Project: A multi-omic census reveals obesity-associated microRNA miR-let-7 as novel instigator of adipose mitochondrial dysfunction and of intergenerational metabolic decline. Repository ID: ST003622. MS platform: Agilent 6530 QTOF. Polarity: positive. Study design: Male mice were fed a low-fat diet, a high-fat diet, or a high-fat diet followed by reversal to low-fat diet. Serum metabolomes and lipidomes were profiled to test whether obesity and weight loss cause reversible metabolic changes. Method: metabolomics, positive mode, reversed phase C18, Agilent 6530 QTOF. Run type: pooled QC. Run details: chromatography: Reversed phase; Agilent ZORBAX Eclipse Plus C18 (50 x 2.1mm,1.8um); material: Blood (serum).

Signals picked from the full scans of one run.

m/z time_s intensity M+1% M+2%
131.930 108 2.1e3 - -
90.504 108 1.6e3 - -
441.079 108 1.6e3 - -
211.984 108 1.6e3 - -
257.003 108 1.1e3 - -
312.962 108 1.1e3 - -
219.135 108 7.9e2 - -
76.039 108 7.8e2 - -
343.060 108 5.8e2 - -
188.997 108 2.7e3 - -
182.029 108 1.7e3 - -
230.156 108 1.0e3 - -
150.057 108 8.9e2 - -
198.006 108 2.9e3 - -
215.979 108 9.8e2 - -
99.507 108 9.3e2 - -
189.955 108 6.0e2 - -
262.128 109 2.0e3 - -
456.232 109 1.1e3 - -
130.524 109 9.7e2 - -
292.117 109 9.7e2 - -
207.010 109 8.8e2 - -
340.308 109 8.0e2 - -
129.065 109 2.6e3 - -
154.049 109 2.8e3 - -
224.130 109 1.3e3 - -
277.145 109 1.2e3 - -
119.090 109 1.1e3 - -
135.004 109 9.6e2 - -
267.057 109 7.1e2 - -
317.140 109 6.5e2 - -
90.056 111 2.5e3 - -
176.029 111 1.1e3 - -
289.033 111 8.5e2 - -
275.999 111 7.4e2 - -
263.075 111 2.0e3 - -
184.027 111 1.8e3 - -
185.038 111 1.3e3 - -
182.027 111 1.2e3 - -
208.060 111 9.4e2 - -
205.123 111 6.6e2 - -
263.022 111 1.6e3 - -
359.090 111 1.6e3 - -
261.030 111 1.3e3 - -
147.025 111 1.2e3 - -
191.051 111 1.2e3 - -
204.983 111 1.0e3 - -
253.066 111 9.4e2 - -
307.080 111 9.1e2 - -
128.065 111 8.8e2 - -
105.014 111 8.7e2 - -
142.054 111 8.0e2 - -
183.988 111 7.4e2 - -
105.054 112 2.8e3 - -
275.048 112 2.6e3 - -
269.031 112 1.4e3 - -
285.004 112 1.4e3 - -
293.054 112 1.4e3 - -
43.018 112 1.3e3 - -
142.958 112 1.3e3 - -
164.991 112 1.1e3 - -
198.002 112 1.1e3 - -
291.071 112 7.9e2 - -
237.088 112 6.7e2 - -
234.134 112 6.4e2 - -
413.124 112 6.3e2 - -
221.023 113 1.5e3 - -
174.954 113 1.4e3 - -
72.937 113 8.5e2 - -
122.142 113 7.9e2 - -
217.006 113 6.9e2 - -
156.061 113 6.8e2 - -
142.088 113 6.0e2 - -
216.049 113 1.7e3 - -
116.072 113 1.0e3 - -
203.973 113 9.2e2 - -
419.318 113 8.7e2 - -
133.927 113 8.7e2 - -
188.049 114 1.1e3 - -
154.976 114 1.1e3 - -
147.108 114 1.3e3 - -
179.989 114 1.2e3 - -
312.118 114 1.1e3 - -
223.992 114 9.0e2 - -
944.997 114 8.8e2 - -
315.151 114 7.6e2 - -
110.010 114 8.0e2 - -
254.012 114 5.8e2 - -
243.980 115 7.5e2 - -
288.072 115 6.4e2 - -
203.053 115 2.8e3 - -
216.055 115 2.3e3 - -
329.141 115 8.4e2 - -
355.085 115 7.6e2 - -
44.050 115 7.6e2 - -
323.125 115 7.0e2 - -
331.163 115 7.0e2 - -
405.178 115 7.0e2 - -
397.060 115 6.4e2 - -
416.254 115 6.4e2 - -
358.119 115 6.3e2 - -
418.249 115 2.4e3 - -
432.237 115 2.3e3 - -
317.118 115 2.0e3 - -
549.343 115 1.8e3 - -
363.122 115 1.3e3 - -
366.132 115 1.2e3 - -
342.169 115 1.0e3 - -
134.200 115 9.9e2 - -
447.206 115 8.4e2 - -
167.015 115 8.3e2 - -
492.173 115 7.8e2 - -
87.202 115 7.5e2 - -
716.128 115 7.1e2 - -
391.202 115 6.3e2 - -
184.990 115 6.1e2 - -
302.139 115 6.0e2 - -
375.072 115 6.0e2 - -
301.144 116 1.8e3 - -
470.194 116 1.6e3 - -
355.138 116 8.6e2 - -
223.995 116 8.6e2 - -
504.259 116 1.7e3 27 -
413.101 116 1.1e3 - -
90.008 116 6.1e2 - -
354.091 116 5.9e2 - -
349.107 116 1.2e3 - -
154.970 116 9.0e2 - -
192.078 116 6.2e2 - -
150.059 117 6.4e2 - -
230.030 117 6.3e2 - -
252.634 117 1.3e3 - -
273.045 117 6.7e2 - -
99.044 117 1.2e3 - -
154.530 117 8.9e2 - -
404.139 117 8.0e2 - -
318.980 117 6.1e2 - -
113.035 118 2.6e3 - -
130.045 118 1.5e3 - -
194.110 118 8.2e2 - -
233.028 118 5.8e2 - -
117.055 118 1.4e3 - -
213.984 118 7.9e2 - -
60.053 118 6.3e2 - -
135.105 118 6.3e2 - -
196.057 118 7.3e2 - -
213.981 118 7.1e2 - -
149.017 118 6.9e2 - -
183.988 119 7.2e2 - -
314.133 119 1.9e3 - -
110.011 119 1.3e3 - -
230.154 119 6.8e2 - -
133.926 119 6.6e2 - -
234.130 119 1.4e3 - -
215.013 119 8.4e2 - -
234.950 119 6.3e2 - -
223.070 120 2.6e3 - -
174.123 120 1.3e3 - -
122.965 120 1.1e3 - -
207.984 120 7.5e2 - -
84.960 120 1.3e3 - -
234.134 120 1.2e3 - -
183.084 120 9.3e2 - -
180.991 120 8.8e2 - -
138.967 120 6.7e2 - -
130.528 120 6.1e2 - -
186.074 120 2.3e3 - -
154.968 120 1.3e3 - -
135.003 120 9.6e2 - -
181.985 120 8.4e2 - -
173.077 120 6.0e2 - -
269.104 121 1.4e3 - -
151.036 121 9.6e2 - -
441.300 121 6.6e2 - -
139.963 121 1.3e3 - -
173.034 121 8.4e2 - -
130.080 121 6.6e2 - -
242.026 121 5.8e2 - -
442.100 121 8.6e2 - -
219.044 121 8.1e2 - -
274.130 122 2.2e3 - -
299.054 122 2.0e3 - -
127.038 122 1.9e3 - -
335.026 122 1.6e3 - -
178.121 122 1.2e3 - -
174.956 122 1.2e3 - -
277.144 122 1.1e3 - -
185.039 122 1.0e3 - -
105.053 122 7.8e2 - -
328.004 122 6.3e2 - -
149.019 122 2.9e3 - -
329.010 122 2.7e3 - -
145.048 122 2.7e3 - -
233.059 122 2.6e3 - -
224.998 122 1.5e3 - -
188.049 122 9.6e2 - -
88.509 122 8.5e2 - -
615.119 122 6.8e2 - -
241.026 122 2.0e3 - -
185.043 122 1.3e3 - -
